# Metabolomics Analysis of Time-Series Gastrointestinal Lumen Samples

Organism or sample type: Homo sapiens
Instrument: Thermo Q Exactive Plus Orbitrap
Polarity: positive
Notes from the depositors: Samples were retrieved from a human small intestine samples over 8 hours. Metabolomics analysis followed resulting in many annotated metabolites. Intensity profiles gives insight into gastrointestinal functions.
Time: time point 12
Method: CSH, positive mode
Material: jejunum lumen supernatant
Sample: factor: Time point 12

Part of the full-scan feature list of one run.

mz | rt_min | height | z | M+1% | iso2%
803.5471 | 6.67 | 3.1e5 | - | - | -
569.4355 | 6.67 | 1.3e5 | - | - | -
139.1236 | 6.69 | 6.5e5 | - | - | -
415.2742 | 6.69 | 2.5e5 | - | - | -
346.8823 | 6.69 | 1.5e5 | - | - | -
398.8992 | 6.69 | 1.3e5 | - | - | -
237.0771 | 6.70 | 1.2e5 | - | - | -
135.1021 | 6.70 | 6.6e5 | - | - | -
173.0793 | 6.70 | 1.6e5 | - | - | -
158.0200 | 6.70 | 1.3e5 | - | - | -
214.0302 | 6.71 | 4.7e5 | - | - | -
667.5300 | 6.73 | 3.5e5 | 1 | 45 | -
258.1509 | 6.73 | 1.6e5 | - | - | -
214.0348 | 6.73 | 6.8e5 | - | - | -
239.2256 | 6.73 | 2.2e5 | - | - | -
213.2286 | 6.73 | 1.6e5 | - | - | -
430.2452 | 6.74 | 2.5e5 | - | - | -
252.0468 | 6.74 | 2.0e5 | - | - | -
679.4336 | 6.75 | 1.5e5 | - | - | -
804.5499 | 6.76 | 2.0e5 | - | - | -
724.4912 | 6.77 | 1.6e5 | 1 | 57 | -
436.3291 | 6.77 | 1.4e5 | - | - | -
214.0634 | 6.77 | 1.3e5 | - | - | -
629.5144 | 6.77 | 1.3e5 | - | - | -
717.3895 | 6.77 | 1.3e5 | - | - | -
214.1476 | 6.79 | 7.1e5 | - | - | -
214.0678 | 6.80 | 2.1e5 | - | - | -
336.2522 | 6.81 | 2.1e5 | - | - | -
805.5930 | 6.83 | 1.7e5 | 1 | 51 | -
789.6191 | 6.83 | 3.2e5 | 1 | 74 | 29
198.1776 | 6.83 | 3.0e5 | - | - | -
220.9352 | 6.83 | 2.4e5 | - | - | -
214.0631 | 6.85 | 1.4e5 | - | - | -
198.1973 | 6.85 | 1.3e5 | - | - | -
214.9577 | 6.86 | 1.8e5 | - | - | -
213.2288 | 6.86 | 1.8e5 | - | - | -
214.1132 | 6.87 | 1.6e5 | - | - | -
214.1062 | 6.88 | 5.1e5 | - | - | -
139.1236 | 6.89 | 6.7e5 | - | - | -
605.5723 | 6.89 | 2.9e5 | - | - | -
590.5543 | 6.89 | 2.2e5 | - | - | -
1084.9365 | 6.89 | 1.5e5 | - | - | -
575.5171 | 6.90 | 4.6e5 | - | - | -
142.0044 | 6.90 | 3.7e5 | - | - | -
180.1603 | 6.90 | 1.9e5 | - | - | -
195.1867 | 6.90 | 1.2e5 | - | - | -
196.1810 | 6.90 | 1.8e5 | - | - | -
848.6623 | 6.90 | 1.4e5 | - | - | -
531.4795 | 6.91 | 7.6e5 | 1 | 34 | -
604.5690 | 6.91 | 6.8e5 | - | - | -
137.1238 | 6.91 | 4.1e5 | - | - | -
562.5220 | 6.91 | 3.3e5 | 1 | 46 | -
800.6645 | 6.91 | 3.3e5 | 1 | 45 | -
137.1272 | 6.91 | 2.9e5 | - | - | -
137.3748 | 6.91 | 1.5e5 | - | - | -
214.1163 | 6.91 | 1.3e5 | - | - | -
822.6468 | 6.92 | 5.7e5 | 1 | 55 | 18
943.7411 | 6.92 | 2.9e5 | 1 | 82 | -
149.0604 | 6.92 | 2.6e5 | - | - | -
589.5326 | 6.92 | 1.8e5 | - | - | -
1083.9329 | 6.92 | 1.6e5 | - | - | -
163.1127 | 6.92 | 1.4e5 | - | - | -
816.6503 | 6.92 | 1.3e5 | - | - | -
410.8577 | 6.92 | 1.2e5 | - | - | -
196.1602 | 6.93 | 1.7e5 | - | - | -
214.0330 | 6.93 | 7.8e5 | 1 | 13 | -
196.1624 | 6.93 | 1.4e5 | - | - | -
354.8961 | 6.94 | 1.3e5 | - | - | -
591.4985 | 6.96 | 3.9e5 | 1 | 51 | -
855.6772 | 6.96 | 1.7e5 | - | - | -
854.6731 | 6.97 | 1.6e5 | - | - | -
135.1021 | 6.98 | 7.0e5 | 1 | 5 | -
1012.8246 | 6.99 | 3.1e5 | 1 | 69 | -
803.5464 | 6.99 | 2.3e5 | - | - | -
687.6686 | 6.99 | 1.8e5 | - | - | -
167.1550 | 6.99 | 1.7e5 | - | - | -
582.5530 | 6.99 | 1.6e5 | - | - | -
690.5333 | 6.99 | 1.4e5 | - | - | -
832.6909 | 6.99 | 1.4e5 | - | - | -
638.5201 | 7.00 | 7.6e5 | 1 | 39 | 15
621.5398 | 7.00 | 2.3e5 | - | - | -
298.2754 | 7.00 | 1.6e5 | - | - | -
758.2254 | 7.03 | 6.2e5 | 1 | 76 | -
645.6221 | 7.03 | 4.6e5 | 1 | 50 | -
1217.0702 | 7.03 | 1.8e5 | 1 | 58 | -
701.6839 | 7.03 | 1.7e5 | 1 | 54 | -
1223.1028 | 7.03 | 1.2e5 | - | - | -
612.5590 | 7.03 | 1.1e6 | 1 | 41 | 10
633.4883 | 7.03 | 4.8e5 | 1 | 34 | -
1007.7931 | 7.03 | 1.5e5 | 1 | 88 | -
577.5211 | 7.03 | 1.3e5 | - | - | -
641.5929 | 7.03 | 1.3e5 | - | - | -
159.0273 | 7.05 | 1.4e5 | - | - | -
198.1967 | 7.05 | 1.4e5 | - | - | -
214.0306 | 7.06 | 5.8e5 | - | - | -
596.6005 | 7.06 | 2.1e5 | 1 | 59 | -
214.1486 | 7.06 | 7.5e5 | 1 | 13 | -
180.1027 | 7.06 | 1.4e5 | - | - | -
139.1235 | 7.07 | 7.1e5 | - | - | -
198.1785 | 7.07 | 2.1e5 | - | - | -
224.2016 | 7.07 | 2.1e5 | - | - | -
131.1629 | 7.08 | 8.2e5 | - | - | -
722.6687 | 7.08 | 5.2e5 | - | - | -
339.2907 | 7.08 | 3.9e5 | - | - | -
214.1522 | 7.08 | 2.3e5 | - | - | -
604.5402 | 7.08 | 1.6e5 | - | - | -
196.1623 | 7.08 | 1.4e5 | - | - | -
701.4893 | 7.08 | 1.3e5 | - | - | -
214.1452 | 7.09 | 6.7e5 | - | - | -
1264.0705 | 7.09 | 3.5e5 | 1 | 89 | 33
1033.8093 | 7.09 | 2.6e5 | 1 | 75 | 36
196.1802 | 7.09 | 1.8e5 | - | - | -
196.1599 | 7.09 | 1.5e5 | - | - | -
209.2021 | 7.09 | 1.4e5 | - | - | -
139.1236 | 7.10 | 7.0e5 | - | - | -
708.6534 | 7.10 | 3.9e5 | 1 | 46 | -
603.5370 | 7.10 | 3.3e5 | - | - | -
711.5174 | 7.10 | 2.6e5 | - | - | -
646.5398 | 7.10 | 1.6e5 | - | - | -
130.1618 | 7.10 | 1.5e5 | - | - | -
694.6374 | 7.10 | 1.3e5 | - | - | -
592.5267 | 7.10 | 1.3e5 | - | - | -
665.5859 | 7.10 | 1.2e5 | - | - | -
214.1027 | 7.11 | 1.1e6 | 1 | 11 | -
660.5080 | 7.11 | 6.6e5 | 1 | 29 | -
565.5889 | 7.11 | 6.5e5 | 1 | 33 | -
723.6722 | 7.11 | 2.9e5 | - | - | -
570.5445 | 7.11 | 2.9e5 | - | - | -
283.2652 | 7.11 | 2.2e5 | - | - | -
214.0679 | 7.11 | 2.0e5 | - | - | -
341.3179 | 7.11 | 1.9e5 | - | - | -
438.3504 | 7.12 | 2.9e5 | - | - | -
806.6517 | 7.12 | 1.7e5 | 1 | 55 | -
198.1967 | 7.12 | 1.6e5 | - | - | -
158.0353 | 7.12 | 1.4e5 | - | - | -
297.2633 | 7.12 | 1.4e5 | - | - | -
436.3290 | 7.13 | 2.2e5 | - | - | -
383.3649 | 7.13 | 1.6e5 | - | - | -
593.6203 | 7.13 | 1.4e5 | - | - | -
359.3284 | 7.16 | 1.2e5 | - | - | -
135.1021 | 7.17 | 5.8e5 | 1 | 13 | -
252.0468 | 7.17 | 2.2e5 | - | - | -
463.4503 | 7.19 | 7.4e5 | 1 | 27 | -
927.7294 | 7.19 | 1.9e5 | - | - | -
259.1485 | 7.20 | 5.1e5 | - | - | -
214.0646 | 7.20 | 1.5e5 | - | - | -
196.1599 | 7.20 | 1.5e5 | - | - | -
225.1970 | 7.21 | 1.8e5 | - | - | -
928.7329 | 7.22 | 1.5e5 | - | - | -
198.1964 | 7.22 | 1.4e5 | - | - | -
135.1021 | 7.22 | 5.7e5 | - | - | -
131.1631 | 7.24 | 8.1e5 | - | - | -
158.0200 | 7.24 | 1.2e5 | - | - | -
836.6626 | 7.25 | 1.0e6 | 1 | 48 | 14
214.1025 | 7.25 | 1.0e6 | - | - | -
814.6803 | 7.25 | 3.1e5 | 1 | 44 | -
214.9576 | 7.25 | 1.7e5 | - | - | -
142.0044 | 7.26 | 3.9e5 | - | - | -
159.0273 | 7.26 | 1.4e5 | - | - | -
383.3648 | 7.28 | 1.4e5 | - | - | -
180.1603 | 7.29 | 1.3e5 | - | - | -
214.1453 | 7.29 | 5.7e5 | - | - | -
698.2580 | 7.29 | 2.3e5 | 1 | 53 | 37
868.6884 | 7.30 | 3.9e5 | 1 | 54 | -
153.1392 | 7.30 | 2.4e5 | - | - | -
846.7060 | 7.30 | 2.1e5 | 1 | 51 | -
214.0594 | 7.30 | 1.2e5 | - | - | -
196.1809 | 7.32 | 1.8e5 | - | - | -
198.1967 | 7.32 | 1.3e5 | - | - | -
671.5253 | 7.35 | 3.0e5 | 1 | 62 | -
615.5824 | 7.35 | 2.8e5 | 1 | 52 | -
529.4637 | 7.35 | 2.4e5 | 1 | 47 | -
666.5698 | 7.35 | 2.0e5 | 1 | 50 | -
214.1132 | 7.35 | 1.5e5 | - | - | -
593.6006 | 7.35 | 5.1e5 | 1 | 37 | -
142.0044 | 7.35 | 3.7e5 | - | - | -
694.7210 | 7.35 | 1.8e5 | 1 | 46 | -
680.7056 | 7.35 | 1.8e5 | 1 | 58 | -
694.6008 | 7.35 | 1.8e5 | 1 | 57 | -
638.6586 | 7.35 | 1.6e5 | 1 | 29 | -
214.0301 | 7.36 | 4.6e5 | - | - | -
631.5300 | 7.38 | 2.0e5 | - | - | -
200.1928 | 7.38 | 2.0e5 | - | - | -
278.8945 | 7.38 | 1.8e5 | - | - | -
334.2368 | 7.39 | 1.4e5 | - | - | -
288.9233 | 7.40 | 5.5e5 | - | - | -
524.8456 | 7.40 | 1.3e5 | - | - | -
804.5499 | 7.41 | 2.8e5 | - | - | -
214.1130 | 7.41 | 1.7e5 | - | - | -
214.0370 | 7.42 | 3.2e5 | - | - | -
787.6035 | 7.42 | 2.7e5 | 1 | 75 | 13
820.6667 | 7.42 | 1.5e5 | 1 | 58 | -
198.1969 | 7.42 | 1.4e5 | - | - | -
871.5773 | 7.43 | 2.5e5 | - | - | -
414.8702 | 7.44 | 1.4e5 | - | - | -
294.2441 | 7.45 | 1.3e5 | - | - | -
872.5809 | 7.45 | 1.7e5 | - | - | -
214.1495 | 7.46 | 6.9e5 | - | - | -
398.8993 | 7.46 | 1.3e5 | - | - | -
478.8458 | 7.47 | 1.3e5 | - | - | -
